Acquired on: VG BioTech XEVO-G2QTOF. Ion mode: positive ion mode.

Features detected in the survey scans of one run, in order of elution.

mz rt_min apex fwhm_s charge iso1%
174.127 12.44 5.0e2 5 - -
273.111 12.44 4.1e2 1 - -
104.107 12.44 3.7e2 2 - -
112.086 12.44 3.4e2 3 - -
429.250 12.44 3.5e2 1 - -
289.144 12.45 2.7e2 1 - -
182.188 12.45 3.4e2 1 - -
232.018 12.45 3.2e2 1 - -
429.232 12.45 3.2e2 1 - -
146.982 12.45 5.6e2 1 - -
196.063 12.45 4.8e2 2 - -
375.217 12.45 5.5e2 2 - -
104.109 12.45 3.9e2 1 - -
249.205 12.46 3.2e2 2 - -
231.098 12.46 3.1e2 1 - -
289.143 12.46 3.2e2 2 - -
112.087 12.46 3.5e2 3 - -
271.976 12.46 3.0e2 5 - -
171.151 12.47 4.1e2 2 - -
327.194 12.47 3.1e2 1 - -
359.240 12.47 2.8e2 2 - -
391.286 12.47 3.2e2 3 - -
375.213 12.48 4.1e2 1 - -
262.179 12.48 2.9e2 2 - -
217.110 12.48 3.4e2 1 - -
375.217 12.48 5.1e2 1 - -
122.924 12.48 3.0e2 2 - -
233.083 12.49 4.0e2 1 - -
249.206 12.49 3.2e2 1 - -
229.142 12.49 6.3e2 4 - -
182.191 12.50 4.1e2 4 - -
170.100 12.50 3.6e2 2 - -
249.211 12.50 3.5e2 1 - -
422.301 12.50 3.3e2 1 - -
139.912 12.50 2.7e2 2 - -
289.138 12.50 4.8e2 1 - -
103.955 12.51 2.7e2 1 - -
245.113 12.51 6.3e2 1 - -
170.097 12.51 5.1e2 3 - -
289.143 12.51 3.9e2 1 - -
249.202 12.51 3.2e2 1 - -
229.146 12.51 4.0e2 1 - -
158.096 12.51 3.2e2 3 - -
232.016 12.52 3.2e2 1 - -
217.108 12.52 5.0e2 1 - -
229.139 12.52 4.0e2 1 - -
196.062 12.52 4.6e2 1 - -
182.193 12.52 5.0e2 2 - -
368.301 12.52 3.8e2 2 - -
102.126 12.53 2.8e2 3 - -
354.284 12.53 2.8e2 1 - -
233.083 12.53 3.3e2 1 - -
375.214 12.53 5.5e2 5 - -
231.096 12.53 3.3e2 2 - -
429.238 12.53 5.6e2 2 1 33
279.091 12.53 5.2e2 1 - -
289.144 12.54 3.6e2 1 - -
233.074 12.54 3.4e2 1 - -
327.194 12.54 2.8e2 1 - -
104.106 12.55 3.6e2 3 - -
173.080 12.55 3.5e2 2 - -
217.104 12.55 4.5e2 3 - -
231.100 12.55 4.3e2 2 - -
196.063 12.55 3.2e2 1 - -
174.127 12.55 5.0e2 5 - -
234.027 12.55 4.4e2 1 - -
217.111 12.56 3.3e2 2 - -
271.976 12.56 3.0e2 1 - -
231.096 12.57 4.7e2 1 - -
375.208 12.57 4.5e2 1 - -
105.956 12.57 5.0e2 1 - -
233.082 12.57 3.7e2 1 - -
359.241 12.57 2.8e2 1 - -
145.983 12.57 2.9e2 1 - -
130.159 12.58 6.1e2 2 - -
236.029 12.58 5.5e2 3 - -
112.089 12.58 3.5e2 1 - -
238.026 12.58 3.3e2 2 - -
290.074 12.58 3.0e2 1 - -
229.145 12.58 4.6e2 2 - -
158.097 12.58 3.4e2 1 - -
289.138 12.58 3.0e2 2 - -
465.337 12.58 3.0e2 1 - -
206.018 12.58 2.8e2 2 - -
207.160 12.58 2.8e2 3 - -
122.924 12.58 2.8e2 1 - -
196.065 12.58 5.4e2 1 - -
289.148 12.58 4.0e2 1 - -
231.099 12.59 3.4e2 2 - -
145.986 12.59 4.5e2 1 - -
192.987 12.59 4.2e2 2 - -
257.136 12.59 2.7e2 1 - -
171.150 12.59 4.6e2 1 - -
105.953 12.59 4.8e2 3 - -
249.207 12.59 3.7e2 1 - -
485.302 12.60 4.1e2 1 - -
465.332 12.60 3.1e2 1 1 34
368.301 12.60 3.9e2 2 - -
196.062 12.60 3.9e2 3 - -
233.075 12.60 2.8e2 2 - -
217.105 12.60 5.2e2 2 - -
245.116 12.60 6.0e2 2 1 17
245.113 12.61 4.4e2 1 - -
145.983 12.61 3.0e2 1 - -
215.123 12.61 5.1e2 1 - -
503.333 12.61 2.9e2 1 - -
233.082 12.61 3.2e2 1 - -
234.012 12.62 4.9e2 2 - -
289.142 12.62 3.1e2 1 - -
257.137 12.62 3.2e2 1 - -
272.191 12.62 2.8e2 1 - -
196.065 12.63 3.0e2 0 - -
104.104 12.64 4.4e2 1 - -
327.194 12.64 2.9e2 1 - -
547.358 12.64 2.8e2 1 1 33
139.913 12.64 3.8e2 1 - -
245.119 12.64 4.5e2 2 - -
257.137 12.64 3.0e2 1 - -
174.129 12.65 4.0e2 2 - -
274.875 12.65 3.9e2 1 - -
190.908 12.65 3.0e2 1 - -
443.340 12.65 3.0e2 1 - -
173.079 12.65 3.0e2 2 - -
103.957 12.65 2.9e2 0 - -
233.079 12.66 3.5e2 1 - -
174.131 12.66 2.8e2 1 - -
232.012 12.66 2.9e2 2 - -
429.245 12.66 5.5e2 1 - -
231.103 12.66 3.4e2 1 - -
233.082 12.67 3.6e2 1 - -
258.900 12.67 2.7e2 1 - -
245.116 12.67 6.4e2 5 - -
430.238 12.67 3.5e2 1 - -
289.145 12.67 3.3e2 1 - -
635.405 12.67 2.7e2 1 - -
139.912 12.68 3.2e2 1 - -
190.911 12.68 3.9e2 2 - -
375.214 12.68 6.6e2 4 - -
274.873 12.68 6.7e2 2 - -
503.335 12.68 3.2e2 1 - -
591.389 12.69 2.8e2 1 - -
368.296 12.69 3.7e2 1 - -
274.870 12.69 5.6e2 1 - -
229.141 12.69 5.4e2 4 - -
289.142 12.70 3.8e2 1 - -
327.192 12.70 3.1e2 2 - -
422.301 12.70 3.0e2 1 - -
190.912 12.70 5.0e2 3 - -
223.877 12.70 2.7e2 1 - -
271.972 12.70 2.8e2 1 - -
217.106 12.70 3.5e2 1 - -
174.129 12.70 2.8e2 2 - -
338.341 12.71 2.9e2 2 - -
171.151 12.71 4.0e2 2 - -
375.205 12.71 3.1e2 1 - -
233.079 12.71 3.8e2 3 - -
139.913 12.71 3.1e2 2 - -
158.099 12.72 2.8e2 1 - -
174.126 12.72 3.5e2 1 - -
217.103 12.72 2.9e2 1 - -
251.186 12.73 3.9e2 3 - -
171.147 12.73 4.1e2 2 - -
139.915 12.73 3.6e2 3 - -
215.127 12.73 3.3e2 3 - -
233.075 12.74 4.2e2 1 - -
234.020 12.74 2.9e2 2 - -
289.138 12.74 2.9e2 1 - -
274.872 12.74 6.2e2 0 - -
170.097 12.74 3.8e2 4 - -
249.205 12.75 4.6e2 3 - -
280.249 12.75 4.1e2 2 - -
289.142 12.75 3.7e2 3 - -
231.099 12.75 3.3e2 2 - -
422.302 12.75 3.1e2 2 - -
375.210 12.75 4.3e2 1 - -
174.126 12.75 2.9e2 2 - -
375.215 12.76 4.4e2 1 - -
112.086 12.76 4.0e2 1 - -
271.977 12.76 3.5e2 1 - -
287.159 12.76 6.3e2 1 - -
207.159 12.76 3.4e2 1 - -
258.898 12.76 3.0e2 2 - -
158.096 12.76 3.5e2 3 - -
422.294 12.76 3.3e2 1 - -
694.498 12.76 2.9e2 1 - -
391.281 12.76 3.8e2 1 - -
750.522 12.76 3.2e2 2 1 73
229.143 12.77 3.5e2 2 - -
231.100 12.77 2.7e2 0 - -
280.245 12.77 3.9e2 1 - -
233.078 12.77 3.9e2 1 - -
174.129 12.77 3.7e2 1 - -
171.150 12.77 3.2e2 1 - -
232.015 12.78 5.7e2 1 - -
186.017 12.78 4.9e2 1 - -
132.531 12.78 6.1e2 1 - -
125.971 12.78 4.8e2 1 - -
190.976 12.78 4.6e2 1 - -
103.956 12.78 4.4e2 1 - -
226.012 12.78 4.3e2 1 - -
